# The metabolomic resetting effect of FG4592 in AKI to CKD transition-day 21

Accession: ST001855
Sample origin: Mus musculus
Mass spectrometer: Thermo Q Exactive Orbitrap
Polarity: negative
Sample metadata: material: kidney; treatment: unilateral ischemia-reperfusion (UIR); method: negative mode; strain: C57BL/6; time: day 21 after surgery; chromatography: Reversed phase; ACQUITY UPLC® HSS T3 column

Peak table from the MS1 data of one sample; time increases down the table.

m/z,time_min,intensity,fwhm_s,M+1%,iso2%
312.109,1.99,3.2e4,3,-,-
215.114,1.99,2.9e4,2,-,-
217.119,1.99,1.8e5,4,-,-
162.022,1.99,1.6e5,4,-,-
163.024,1.99,7.4e4,19,-,-
297.119,1.99,4.5e4,34,-,-
261.146,1.99,4.1e4,3,-,-
258.992,2.00,2.7e5,3,9,-
260.024,2.00,2.2e5,3,-,-
273.110,2.01,2.0e5,3,15,-
223.021,2.01,8.2e4,3,-,-
208.934,2.01,6.9e4,8,-,-
196.903,2.01,5.1e4,7,-,-
286.025,2.01,3.9e4,2,-,-
173.013,2.01,3.6e4,2,-,-
283.069,2.02,5.2e5,3,10,-
181.994,2.02,2.2e5,3,-,-
295.151,2.02,1.8e5,4,10,-
397.183,2.02,1.0e5,4,-,-
236.971,2.02,9.6e4,3,-,-
242.067,2.02,5.0e4,5,-,-
235.082,2.02,4.8e4,3,-,-
188.002,2.02,3.5e4,3,-,-
179.034,2.02,2.7e4,21,-,-
165.018,2.04,1.2e5,104,-,-
160.006,2.04,8.4e4,3,-,-
442.053,2.04,7.3e4,3,-,-
170.081,2.04,5.9e4,9,-,-
143.914,2.04,5.1e4,11,-,-
82.953,2.04,3.3e4,13,-,-
140.070,2.04,2.7e4,2,-,-
112.050,2.04,3.6e5,3,-,-
117.018,2.04,2.5e5,13,-,-
206.049,2.04,2.4e5,3,-,-
210.007,2.04,2.1e5,4,-,-
125.023,2.04,1.4e5,6,-,-
189.076,2.04,1.1e5,6,-,-
240.000,2.04,4.0e4,9,-,-
122.023,2.06,5.5e5,14,-,-
220.028,2.06,4.8e5,5,-,-
174.076,2.06,4.7e5,4,-,-
194.012,2.06,3.5e5,10,-,-
224.056,2.06,3.3e5,4,-,-
277.087,2.06,2.4e5,5,-,-
112.039,2.06,2.0e5,4,-,-
215.092,2.06,1.4e5,7,-,-
263.077,2.06,1.2e5,3,-,-
204.033,2.06,9.8e4,4,-,-
181.991,2.06,9.6e4,4,-,-
100.039,2.06,8.4e4,6,-,-
376.066,2.06,8.4e4,4,-,-
200.092,2.06,7.4e4,6,-,-
216.031,2.06,7.0e4,4,-,-
272.126,2.06,6.6e4,8,-,-
170.045,2.06,6.3e4,38,-,-
261.008,2.06,6.2e4,4,-,-
202.108,2.06,5.6e4,10,-,-
126.055,2.06,5.3e4,9,-,-
229.108,2.06,4.5e4,8,-,-
154.013,2.06,3.5e4,10,-,-
199.097,2.06,3.4e4,34,-,-
228.087,2.06,3.3e4,12,-,-
109.028,2.06,3.1e4,21,-,-
142.050,2.08,5.1e5,20,-,-
215.103,2.08,5.1e5,4,-,-
151.031,2.08,5.0e5,4,17,100
274.094,2.08,4.6e5,5,-,-
145.049,2.08,4.2e5,16,-,-
131.089,2.08,3.8e5,5,-,-
174.022,2.08,2.6e5,9,-,-
162.022,2.08,2.5e5,5,-,-
302.136,2.08,2.4e5,5,-,-
186.076,2.08,2.4e5,8,-,-
245.114,2.08,2.4e5,4,-,-
303.059,2.08,2.2e5,4,-,-
146.081,2.08,2.0e5,5,-,-
225.088,2.08,1.9e5,4,-,-
161.081,2.08,1.9e5,5,-,-
192.033,2.08,1.8e5,5,-,-
181.050,2.08,1.7e5,6,-,-
340.104,2.08,1.7e5,4,-,-
200.056,2.08,1.7e5,7,-,-
186.022,2.08,1.6e5,7,-,-
269.126,2.08,1.6e5,4,-,-
280.086,2.08,1.6e5,4,-,-
126.029,2.08,1.6e5,46,-,-
163.039,2.08,1.5e5,7,-,-
292.087,2.08,1.5e5,4,-,-
418.184,2.08,1.4e5,4,-,-
214.072,2.08,1.4e5,5,-,-
154.050,2.08,1.3e5,7,-,-
168.066,2.08,1.3e5,8,-,-
193.050,2.08,1.2e5,5,-,-
151.015,2.08,1.2e5,4,-,-
230.103,2.08,1.2e5,7,-,-
119.049,2.08,1.0e5,7,-,-
216.087,2.08,9.2e4,6,-,-
242.078,2.08,6.9e4,9,-,-
202.017,2.08,4.9e4,7,-,-
165.066,2.08,4.6e4,9,-,-
